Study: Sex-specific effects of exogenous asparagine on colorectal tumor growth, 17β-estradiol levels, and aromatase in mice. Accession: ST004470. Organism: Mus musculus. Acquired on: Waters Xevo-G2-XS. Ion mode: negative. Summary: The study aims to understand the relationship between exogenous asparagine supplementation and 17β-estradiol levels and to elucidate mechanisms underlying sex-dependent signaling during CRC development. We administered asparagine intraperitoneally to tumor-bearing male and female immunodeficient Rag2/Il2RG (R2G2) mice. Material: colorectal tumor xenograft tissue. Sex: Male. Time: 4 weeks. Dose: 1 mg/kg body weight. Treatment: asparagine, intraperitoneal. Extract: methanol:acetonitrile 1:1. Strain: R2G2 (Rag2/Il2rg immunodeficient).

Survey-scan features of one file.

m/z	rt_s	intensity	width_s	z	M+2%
249.078	105	1.0e3	13	-	-
231.120	105	8.3e2	6	-	-
299.218	105	8.3e2	3	-	-
157.085	105	2.6e3	15	-	-
896.586	105	1.2e3	2	-	-
753.563	105	9.5e2	4	-	-
1019.599	105	7.4e2	3	-	-
199.095	106	1.9e3	8	-	-
816.546	106	1.8e3	6	-	-
759.515	106	1.4e3	24	-	-
943.622	106	1.2e3	12	-	-
932.563	106	1.0e3	6	-	-
913.589	106	7.6e2	4	-	-
351.216	106	1.6e3	21	-	-
127.039	106	1.4e3	8	-	-
832.602	106	9.2e2	4	-	-
713.986	106	8.8e2	6	-	-
800.560	106	1.2e3	2	-	-
1043.599	106	1.1e3	5	-	-
806.582	106	1.0e3	4	-	-
731.505	106	8.6e2	14	-	-
465.296	107	1.6e3	7	-	-
800.551	107	1.4e3	15	-	-
730.506	107	1.0e3	8	-	-
327.227	107	8.8e2	19	-	-
930.568	107	7.6e2	3	-	-
940.603	107	2.1e3	14	1	-
155.105	107	1.1e3	8	-	-
904.587	107	1.1e3	5	-	-
924.602	107	9.4e2	2	-	-
762.527	107	9.0e2	2	-	-
820.583	107	9.0e2	8	-	-
277.217	107	8.5e2	3	-	-
304.807	107	8.2e2	3	-	-
363.250	107	7.8e2	19	-	-
248.080	107	3.8e3	3	-	-
894.577	107	2.1e3	3	-	-
280.235	107	1.9e3	2	-	-
891.576	107	1.6e3	3	-	-
363.116	107	1.2e3	8	-	-
